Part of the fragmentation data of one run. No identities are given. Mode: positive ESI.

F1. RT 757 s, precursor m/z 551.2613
ions <- data.frame(mz = c(117.0700, 270.9644, 328.0308, 449.1967, 476.2124, 478.2357, 479.2316, 479.2651, 490.2427, 496.2755, 505.2601, 506.2661, 507.2747, 521.2546, 523.2623, 524.2722, 549.2472, 551.2645),
  intensity = c(0.17, 0.15, 0.15, 0.22, 0.17, 0.51, 0.30, 0.16, 0.19, 0.19, 0.26, 0.33, 0.19, 0.21, 0.38, 0.15, 0.66, 1.00))

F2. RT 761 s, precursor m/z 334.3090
ions <- data.frame(mz = c(95.0859, 98.0677, 119.0810, 123.1243, 137.1016, 137.1318, 139.0957, 142.1241, 151.1449, 164.1576, 166.1209, 167.1406, 168.1427, 261.2194, 278.2740, 279.2497, 281.9067, 334.3064),
  intensity = c(0.19, 0.13, 0.11, 0.17, 0.10, 0.10, 0.11, 0.13, 0.10, 0.10, 0.19, 0.13, 0.13, 0.11, 0.11, 0.12, 0.11, 1.00))

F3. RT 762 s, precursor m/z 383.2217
ions <- data.frame(mz = c(97.1046, 107.0848, 125.0964, 132.9928, 133.0742, 140.9988, 147.1122, 155.0198, 181.1553, 219.0356, 251.1083, 256.0939, 321.3173, 331.2165, 353.2679, 381.2421, 381.3061, 383.2209),
  intensity = c(0.16, 0.18, 0.09, 0.12, 0.09, 0.14, 0.11, 0.11, 0.12, 0.09, 0.10, 0.10, 0.14, 0.12, 0.09, 0.11, 0.15, 1.00))

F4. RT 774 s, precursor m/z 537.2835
ions <- data.frame(mz = c(133.0981, 155.1048, 184.8908, 256.2622, 265.2655, 285.8114, 298.0543, 298.9572, 312.1182, 331.0259, 339.0191, 446.8558, 463.2945, 509.2893, 535.2678, 535.3203, 535.3632, 537.2828),
  intensity = c(0.09, 0.09, 0.16, 0.10, 0.09, 0.13, 0.08, 0.11, 0.08, 0.09, 0.10, 0.10, 0.14, 0.12, 0.17, 0.10, 0.10, 1.00))

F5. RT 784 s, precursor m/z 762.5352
ions <- data.frame(mz = c(157.1001, 175.1337, 273.1832, 351.2304, 371.2347, 380.2452, 438.2820, 438.7851, 447.2918, 467.3007, 467.8101, 496.3235, 525.3406, 525.8434, 554.3781, 563.3745, 679.4527, 737.4903),
  intensity = c(0.61, 0.95, 0.60, 0.93, 0.72, 0.59, 1.00, 0.60, 0.88, 0.66, 0.46, 0.70, 0.85, 0.58, 0.48, 0.47, 0.48, 0.72))

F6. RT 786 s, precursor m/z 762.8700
ions <- data.frame(mz = c(313.1982, 331.1942, 342.2189, 380.2330, 389.2455, 409.2550, 438.2866, 438.7994, 439.2807, 447.2914, 448.2941, 467.3096, 505.3456, 525.3419, 526.3325, 621.4213, 632.4235, 641.9367),
  intensity = c(0.66, 0.41, 0.39, 0.52, 0.39, 0.50, 1.00, 0.39, 0.46, 0.45, 0.54, 0.61, 0.44, 0.62, 0.68, 0.44, 0.46, 0.40))

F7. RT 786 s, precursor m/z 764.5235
ions <- data.frame(mz = c(175.1361, 186.1148, 313.1989, 379.7288, 380.2412, 380.7440, 409.2600, 409.7630, 438.2862, 447.2920, 467.2982, 467.7963, 496.3195, 525.3505, 555.8707, 583.8833, 737.5005, 764.5171),
  intensity = c(0.25, 0.23, 0.20, 0.23, 0.20, 0.20, 0.21, 0.25, 0.33, 0.27, 0.27, 0.28, 0.22, 0.34, 0.21, 0.25, 0.22, 1.00))

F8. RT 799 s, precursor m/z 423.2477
ions <- data.frame(mz = c(116.9853, 145.0131, 158.9945, 170.9936, 173.0087, 174.9894, 176.9966, 181.0522, 184.9868, 185.0106, 187.0228, 189.0030, 191.0016, 199.0230, 203.0218, 359.2038, 377.2261, 421.2324),
  intensity = c(0.39, 0.34, 0.51, 0.80, 0.75, 1.00, 0.46, 0.49, 0.54, 0.62, 0.41, 0.60, 0.37, 0.41, 0.49, 0.42, 0.35, 0.35))

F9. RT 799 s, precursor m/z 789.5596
ions <- data.frame(mz = c(115.0742, 150.9786, 221.1319, 291.0811, 316.7708, 359.2948, 397.2635, 398.2672, 415.2822, 416.2779, 418.4630, 426.2327, 505.1803, 543.8184, 649.8735, 764.5449, 786.1470, 789.5629),
  intensity = c(0.03, 0.03, 0.03, 0.03, 0.04, 0.03, 0.09, 0.05, 0.10, 0.05, 0.03, 0.03, 0.03, 0.03, 0.03, 0.03, 0.04, 1.00))

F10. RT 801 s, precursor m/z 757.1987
ions <- data.frame(mz = c(117.0920, 175.1312, 186.1210, 233.1711, 351.2154, 380.2440, 389.2516, 409.2636, 409.7657, 438.2903, 447.2880, 467.3094, 496.3278, 505.3374, 554.3739, 563.3751, 612.4232, 621.4164),
  intensity = c(0.54, 0.66, 0.49, 0.48, 0.55, 0.54, 0.46, 1.00, 0.60, 0.68, 0.47, 0.89, 0.61, 0.48, 0.51, 0.49, 0.64, 0.63))

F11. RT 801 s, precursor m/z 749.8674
ions <- data.frame(mz = c(108.0855, 117.0918, 137.1041, 157.1203, 166.1293, 175.1313, 195.8029, 215.1441, 233.1721, 234.1826, 291.2168, 302.2005, 371.2371, 389.2473, 447.2843, 505.3332, 506.3279, 621.4134),
  intensity = c(0.65, 0.65, 0.49, 0.42, 0.37, 1.00, 0.34, 0.63, 0.31, 0.29, 0.35, 0.30, 0.32, 0.35, 0.43, 0.50, 0.42, 0.31))

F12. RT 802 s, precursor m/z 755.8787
ions <- data.frame(mz = c(117.0900, 157.1037, 175.1331, 186.1218, 389.2524, 409.2655, 409.7649, 438.2826, 438.7858, 447.2887, 467.3056, 467.8119, 496.3231, 505.3351, 525.3428, 612.4150, 621.4194, 679.4497),
  intensity = c(0.70, 0.55, 0.56, 0.73, 0.83, 0.95, 0.78, 0.97, 0.54, 0.71, 1.00, 0.46, 0.82, 0.50, 0.52, 0.46, 0.61, 0.49))

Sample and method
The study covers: Homo sapiens, Rattus norvegicus
Acquired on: maXis
Preparation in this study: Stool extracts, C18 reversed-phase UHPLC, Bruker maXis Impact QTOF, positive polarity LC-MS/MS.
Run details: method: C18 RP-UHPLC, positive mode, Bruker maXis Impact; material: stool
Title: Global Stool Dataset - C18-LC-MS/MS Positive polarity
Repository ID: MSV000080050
